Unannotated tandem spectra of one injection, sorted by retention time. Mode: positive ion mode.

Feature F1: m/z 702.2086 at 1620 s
184.0141 796
270.2420 108
281.0584 93
286.3359 162
297.0781 94
309.1862 67
314.9394 102
339.3570 217
340.0750 144
341.0111 89
355.2263 90
364.2170 842
370.9938 302
429.0643 470
445.1581 480
463.1049 60
481.4380 73
519.1704 66
520.3209 64
529.4616 82
530.4528 97
540.5999 100
561.4902 171
604.6115 109
631.4152 61
643.4986 80
646.4990 216
656.6096 116
657.6921 56
658.4873 62
666.6782 265
667.3984 609
672.4877 57
683.7676 471
684.5676 999
685.4995 932

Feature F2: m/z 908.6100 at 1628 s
281.1315 87
283.0808 108
341.4238 60
570.2545 52
626.5817 52
628.6570 243
629.5832 64
647.5186 96
648.5479 708
649.4566 130
650.6628 548
652.6451 87
668.5627 82
683.6674 79
705.4820 74
709.6306 75
712.7462 99
723.4745 57
748.7592 59
779.5543 48
784.4800 48
795.7538 86
817.4783 166
819.6800 66
836.7648 132
852.6013 74
862.5328 100
865.8263 58
872.9549 65
873.6280 299
878.6856 50
879.7079 789
881.3376 69
890.6180 999
891.6578 312
900.1530 63

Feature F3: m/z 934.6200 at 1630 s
282.9657 131
287.0132 448
288.0065 171
559.4368 44
605.4710 74
629.6802 160
652.8061 77
673.6445 214
674.6520 999
675.6567 78
676.6211 88
693.3498 97
734.7919 51
738.9762 52
749.5109 45
753.5148 46
773.5269 44
787.5352 82
795.4666 43
808.4747 61
844.6926 65
862.6929 70
864.5911 92
878.6022 114
888.6121 56
891.5028 46
892.7991 72
898.5491 126
899.6623 136
904.7755 59
905.5652 139
916.6435 949
917.4948 56
918.1735 44
923.6590 106
926.4704 52

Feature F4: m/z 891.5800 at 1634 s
341.3048 21
345.1652 37
346.2599 31
424.2095 35
505.3264 21
507.3264 29
539.3619 58
567.4031 23
585.4417 34
605.4478 24
606.4710 23
607.3643 47
628.5248 22
629.5363 214
630.5790 380
631.5714 999
649.6586 32
651.5711 35
706.7369 76
800.3731 20
819.7230 30
831.7005 76
832.6293 22
835.4642 27
847.6191 38
848.6011 20
855.6991 43
856.5287 42
862.6367 162
863.6603 35
873.5745 388
874.5516 90

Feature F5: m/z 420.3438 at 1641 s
177.0568 475
270.2627 999
363.1429 33
364.1739 129
402.3143 75
403.2946 24
420.3412 589

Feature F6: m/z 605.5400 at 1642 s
135.0381 99
137.1211 63
149.0774 69
151.0835 64
163.0481 56
165.1043 46
177.1182 35
191.1048 41
245.1718 46
246.1976 41
247.1973 193
248.1796 42
249.2086 83
263.1793 110
264.1939 105
265.2223 999
266.2260 240
267.2170 375
268.2073 67
303.2568 33
319.3235 129
320.2544 156
321.2467 240
322.2508 64
323.3246 41
340.2737 38
341.2919 267
342.2800 390
343.2785 229
363.2712 176
530.5519 77
531.5328 221
548.8226 71
549.4368 172
587.4249 301
588.5086 76

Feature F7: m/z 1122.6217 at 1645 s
289.0768 99
475.2045 22
493.3243 32
573.2790 161
609.4284 21
741.4547 51
759.3576 54
857.4338 999
873.5297 31
891.4785 21
909.5024 72
989.4843 130
1007.4664 66
1104.7306 34
1105.6079 219

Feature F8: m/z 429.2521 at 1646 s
317.1170 31
318.9210 28
340.9922 74
373.1808 999
374.1447 32
411.3096 75
429.2558 222

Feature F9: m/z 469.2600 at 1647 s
363.2029 75
397.3043 47
399.1794 221
433.2809 639
469.2570 999

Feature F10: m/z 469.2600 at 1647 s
399.1852 478
413.2515 70
433.3006 999
451.3756 56

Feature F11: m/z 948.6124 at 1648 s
275.2881 56
341.3593 24
527.3344 91
545.3066 121
597.4626 35
605.4307 27
629.5587 124
637.3588 22
653.6279 42
663.5686 21
670.2542 23
707.5087 28
745.6417 60
749.4780 38
759.6824 21
763.4248 138
787.4889 26
792.7943 28
801.5421 247
814.6475 23
819.4479 999
857.4968 157
867.2921 25
875.5676 270
878.6048 26
892.6913 25
903.3922 22
912.5124 70
913.6825 230
918.6673 45
930.6697 193
931.7672 350

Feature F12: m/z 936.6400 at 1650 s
282.9656 80
527.4669 26
528.2911 49
529.3577 39
584.4183 25
585.4014 25
638.3358 33
639.3785 27
641.5032 24
654.6040 38
675.5442 66
676.5498 459
677.4079 36
693.4665 45
694.3884 156
695.3786 229
732.4441 125
733.4247 238
749.4828 75
750.4609 591
751.4180 999
788.5210 49
789.5891 142
806.3416 115
807.4194 300
844.6454 21
845.5778 116
862.5971 44
863.6035 79
901.6552 188
918.6732 25

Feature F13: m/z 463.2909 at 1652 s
197.0197 6
327.2271 16
363.2028 234
409.3036 10
427.3145 284
433.2809 22
445.2794 16
463.2904 999

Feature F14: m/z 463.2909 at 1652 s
196.9781 41
363.1954 797
407.2486 103
427.3250 999
433.2819 94
445.3289 180

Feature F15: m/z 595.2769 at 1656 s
239.1579 306
321.9842 236
578.1784 999

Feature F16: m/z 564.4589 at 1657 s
171.1349 11
201.0272 7
231.0392 10
232.0469 11
249.0835 12
250.0734 9
270.2516 334
271.2838 8
321.1884 87
332.2937 10
380.1469 8
382.3401 13
397.1615 8
398.1542 18
457.1740 11
458.1638 35
508.4623 20
546.4695 201
547.4221 28
564.4662 999

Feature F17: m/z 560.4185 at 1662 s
218.1961 57
235.1037 55
239.0717 44
247.1804 49
251.1513 146
262.3263 45
279.2628 57
282.3524 40
291.2706 48
309.3371 52
315.2899 43
355.3026 44
361.3038 46
417.2200 184
441.2317 57
458.1395 76
459.3912 43
473.3836 83
488.3934 48
500.3700 342
501.3393 171
503.3449 61
504.3354 785
505.2304 41
514.3561 96
516.3591 89
518.6688 49
522.4800 66
523.8734 77
524.6050 125
525.4557 115
530.5032 47
542.4191 979
543.3730 999
544.2308 43
551.4568 203

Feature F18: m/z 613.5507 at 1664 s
131.0089 46
141.0398 41
145.0199 39
155.0569 47
157.0238 83
161.1184 42
169.0828 50
171.0362 90
173.0271 48
175.1008 57
183.1093 49
185.0615 67
187.0896 52
189.0850 45
197.1237 41
199.0828 95
201.1118 75
203.1233 351
213.1024 51
227.1728 45
241.1566 56
253.1938 106
269.1959 999
271.2567 125
287.1681 235
291.2983 96
309.2382 258
327.2483 582
343.2456 96
345.1997 45
381.3054 149
501.2177 83
555.4727 53
557.3400 731
595.3552 234
596.2985 98

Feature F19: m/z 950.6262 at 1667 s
543.3685 25
597.1954 49
653.2630 266
690.7404 29
691.4099 73
709.3188 852
710.2310 22
747.4307 210
765.3365 999
766.0995 40
803.5309 81
821.3893 168
859.5601 52
877.4289 29
932.5889 23

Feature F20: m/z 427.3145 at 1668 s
327.2205 999
328.2147 23
345.2288 59
371.2188 125
381.3081 23
397.2944 161
409.3117 233
410.3096 24

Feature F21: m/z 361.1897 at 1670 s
117.0574 59
249.0656 412
305.1280 999
361.1902 641

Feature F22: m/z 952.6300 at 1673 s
544.3173 21
598.2959 36
599.3532 44
653.2739 70
654.3441 180
655.3135 161
692.5339 115
693.4433 54
709.3270 128
710.3655 599
711.3843 705
748.5049 84
749.4712 177
765.5441 107
766.4469 513
767.4128 999
768.6335 21
804.6475 46
805.4975 98
821.6364 21
822.6078 58
823.4754 131
861.6188 70
934.6552 75
935.8018 24

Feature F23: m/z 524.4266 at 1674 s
270.2360 999
271.2059 82
281.1345 31
506.4183 269
507.3929 104

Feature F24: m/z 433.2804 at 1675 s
98.9834 12
265.0600 18
281.1263 7
315.2264 22
321.1225 83
327.2266 41
351.2030 15
363.2029 269
377.1848 127
377.2556 8
397.3043 337
433.2807 999

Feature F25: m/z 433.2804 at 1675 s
320.9082 34
322.8890 22
363.1837 443
364.1854 39
377.1668 999
397.2892 300
398.3035 42
415.2899 62
416.2672 27

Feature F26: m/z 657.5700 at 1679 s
145.0462 174
147.0747 91
159.0634 127
161.0756 115
171.0661 113
173.0857 106
175.0849 115
185.0809 100
187.1046 118
189.1384 96
199.1066 88
201.1213 164
202.1316 96
203.1305 347
204.1420 216
215.1291 186
216.1300 131
229.1768 101
267.2468 178
268.2445 167
297.2531 161
298.2520 191
315.2510 149
316.2584 164
341.3034 522
342.3027 601
343.3029 160
353.2568 87
354.2928 121
371.3087 646
372.3032 999
373.3161 212
564.5682 86
582.5830 139
600.5826 108
639.5712 132

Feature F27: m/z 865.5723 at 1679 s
99.0775 51
108.0266 62
134.9471 58
184.0719 999
185.0757 109
289.0832 201
295.1003 58
421.5034 68
462.3037 50
552.1500 50
860.7743 47

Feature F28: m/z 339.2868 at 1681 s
93.0693 81
95.0849 326
97.0642 51
97.1005 248
100.0386 29
107.0848 116
109.1004 217
111.0797 48
111.1161 110
119.0848 40
121.1003 280
123.1160 98
125.0952 45
135.0794 99
135.1158 267
137.1314 35
139.1106 45
149.1313 140
151.1470 37
153.1261 35
161.0949 61
163.1469 70
165.1628 30
175.1104 100
177.1624 39
191.1782 30
233.1519 158
247.2402 65
255.1724 26
265.2506 77
282.1591 48
283.1665 198
321.2549 25
323.1981 39
324.2014 61
339.2903 999

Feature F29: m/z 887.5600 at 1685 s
265.0065 20
269.2068 22
282.9623 682
341.2406 35
343.2442 33
603.3438 22
605.5645 294
627.5358 999
628.1661 43
645.5853 54
869.6154 57

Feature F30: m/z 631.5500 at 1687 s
265.2142 57
267.2092 21
268.2229 26
271.1960 69
272.1920 75
273.1944 31
289.2145 29
290.2076 29
293.2408 72
341.2868 692
342.2805 999
343.2737 392
345.2458 81
346.2460 104
347.2578 31
349.2861 43
396.2946 21
556.5623 22
557.5513 40
575.5090 26
613.5220 41
614.2932 27

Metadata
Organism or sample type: Homo sapiens
MS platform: LTQ Orbitrap Velos
Preparation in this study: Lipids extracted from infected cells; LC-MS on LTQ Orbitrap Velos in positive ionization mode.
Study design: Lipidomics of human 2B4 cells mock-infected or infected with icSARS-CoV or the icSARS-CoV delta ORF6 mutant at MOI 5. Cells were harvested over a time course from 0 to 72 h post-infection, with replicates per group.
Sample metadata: material: cells; time: 24 h post-infection; dose: MOI 5; method: lipidomics, positive ionization, LTQ Orbitrap Velos; treatment: icSARS-CoV infection; strain: 2B4
Data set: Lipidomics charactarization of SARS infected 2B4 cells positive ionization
